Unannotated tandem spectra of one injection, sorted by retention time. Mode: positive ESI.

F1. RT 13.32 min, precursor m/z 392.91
strong, over 15%: 148.88,149.91,166.65,260.55,261.46,278.75,279.69
weak, up to 15%: 112.73,113.68,150.98,162.78,167.70,168.81,259.58,262.20,278.12,280.69,391.15,392.75

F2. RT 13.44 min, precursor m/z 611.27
strong, over 15%: 354.81,610.88
weak, up to 15%: 238.92,284.95,298.30,355.87,371.85,373.34,386.92,483.94,496.13,520.77,564.81,574.88,588.98,593.47

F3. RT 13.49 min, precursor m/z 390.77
strong, over 15%: 148.83,166.64,260.33,278.62
weak, up to 15%: 358.59

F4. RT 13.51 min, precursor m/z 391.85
strong, over 15%: 148.84,166.65,260.33,278.64
weak, up to 15%: 112.63,149.88,259.21,277.58,279.69,358.51,390.12

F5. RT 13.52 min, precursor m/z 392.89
strong, over 15%: 148.85,149.91,166.59,167.74,260.46,261.45,278.68,279.69
weak, up to 15%: 112.50,113.55,150.95,160.63,165.35,168.74,180.62,258.00,259.53,262.46,277.88,280.60

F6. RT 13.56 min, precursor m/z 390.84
strong, over 15%: 148.85,166.62,260.47,278.66
weak, up to 15%: 112.42,163.04,259.71,278.01,376.84

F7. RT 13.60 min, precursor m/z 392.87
strong, over 15%: 148.87,149.83,166.64,167.67,260.42,261.36,278.69,279.68
weak, up to 15%: 112.59,150.73,259.41,280.80,359.88

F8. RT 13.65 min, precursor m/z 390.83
strong, over 15%: 148.86,166.65,260.38,278.66
weak, up to 15%: 111.57,112.59,258.84,259.58

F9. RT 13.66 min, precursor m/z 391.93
strong, over 15%: 148.86,166.66,259.97,260.59,278.64
weak, up to 15%: 112.58,149.76,258.53,261.44,279.65

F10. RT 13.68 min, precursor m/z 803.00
strong, over 15%: 410.55,412.17,413.21,429.80,803.36
weak, up to 15%: 766.47,773.41,786.31,789.16

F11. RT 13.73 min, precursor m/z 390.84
strong, over 15%: 148.83,166.69,260.28,278.65
weak, up to 15%: 112.63,166.09,277.92

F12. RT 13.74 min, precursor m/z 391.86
strong, over 15%: 148.87,166.66,259.76,260.45,278.64
weak, up to 15%: 112.65,149.88,165.27,256.96,259.13,277.77,279.74

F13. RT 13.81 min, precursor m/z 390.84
strong, over 15%: 148.86,166.64,260.41,278.59
weak, up to 15%: 112.47,259.70

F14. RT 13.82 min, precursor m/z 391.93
strong, over 15%: 148.88,166.67,260.30,278.62
weak, up to 15%: 111.97,112.66,165.99,258.62,261.44

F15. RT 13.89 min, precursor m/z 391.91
strong, over 15%: 148.85,166.67,260.30,278.62
weak, up to 15%: 112.40,166.06,258.76,279.76

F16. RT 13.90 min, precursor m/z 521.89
strong, over 15%: 395.46,409.64,521.65
weak, up to 15%: 283.53,297.53,333.43,336.01,351.21,378.05,393.71,394.43,408.88,442.44,448.93,475.44,493.27

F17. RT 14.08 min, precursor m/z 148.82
strong, over 15%: 148.80
weak, up to 15%: 72.75,104.45,116.46,120.53,129.12,130.23,131.86,134.24

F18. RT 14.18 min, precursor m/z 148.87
strong, over 15%: 148.76
weak, up to 15%: 72.53,80.96,89.70,92.60,93.79,104.78,116.38,130.36,131.71,134.29,146.99

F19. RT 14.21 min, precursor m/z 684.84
strong, over 15%: 428.79,429.80
weak, up to 15%: 354.81,355.72,358.47,359.42,427.62,444.61,445.96,684.84

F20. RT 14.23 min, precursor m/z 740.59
strong, over 15%: 408.63,591.67,639.82,646.90,722.90,740.23
weak, up to 15%: 248.94,651.60,697.17

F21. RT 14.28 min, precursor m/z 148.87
strong, over 15%: 116.39,148.81
weak, up to 15%: 58.64,72.69,86.57,103.67,105.82,113.66,117.24,120.87,130.70,131.76,132.88,134.43,147.12

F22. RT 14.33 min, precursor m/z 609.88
strong, over 15%: 238.25,354.74,609.83
weak, up to 15%: 268.85,284.69,295.97,298.39,316.52,344.64,370.22,370.93,371.87,386.82,414.82,495.82,576.37,592.15,592.85

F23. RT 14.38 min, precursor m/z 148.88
strong, over 15%: 148.82
weak, up to 15%: 56.98,85.74,100.67,107.71,116.52,130.54,132.20,134.44

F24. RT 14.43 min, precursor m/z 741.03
strong, over 15%: 478.58,650.41,689.48,710.05,722.67,741.05
weak, up to 15%: 622.46,637.96,707.46,724.17

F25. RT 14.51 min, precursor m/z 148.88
strong, over 15%: 148.86
weak, up to 15%: 72.67,85.46,116.45,121.69,130.72,132.74,134.47

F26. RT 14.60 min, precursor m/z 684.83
strong, over 15%: 428.74,429.73
weak, up to 15%: 224.80,268.80,283.71,354.72,355.79,357.72,358.60,359.56,371.81,427.73,444.72,666.58,682.57,684.81

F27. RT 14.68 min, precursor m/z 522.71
strong, over 15%: 395.54,409.68,410.57
weak, up to 15%: 221.65,296.87,333.70,351.49,352.23,396.50,408.94,522.95

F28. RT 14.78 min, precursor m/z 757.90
strong, over 15%: 298.44,358.30,428.73,502.64
weak, up to 15%: 248.96,266.59,268.81,280.93,296.88,297.70,312.43,340.74,354.83,372.67,414.76,444.73,697.19,737.03,757.73

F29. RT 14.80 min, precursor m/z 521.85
strong, over 15%: 395.47,409.62
weak, up to 15%: 239.51,283.41,296.33,297.54,333.64,351.22,365.44,377.66,406.90,408.92,462.19,521.97

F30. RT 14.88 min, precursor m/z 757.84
strong, over 15%: 298.46,358.21,428.71,502.65
weak, up to 15%: 238.53,266.50,280.84,282.36,284.65,344.41,354.72,414.84,501.81,518.86

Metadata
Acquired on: LCQ Advantage
Preparation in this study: Culture extracts fractionated into seven fractions (A-G), each run in triplicate; LC-MS/MS on an LCQ Advantage ion trap.
Treatment: untreated
Run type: medium control
Project: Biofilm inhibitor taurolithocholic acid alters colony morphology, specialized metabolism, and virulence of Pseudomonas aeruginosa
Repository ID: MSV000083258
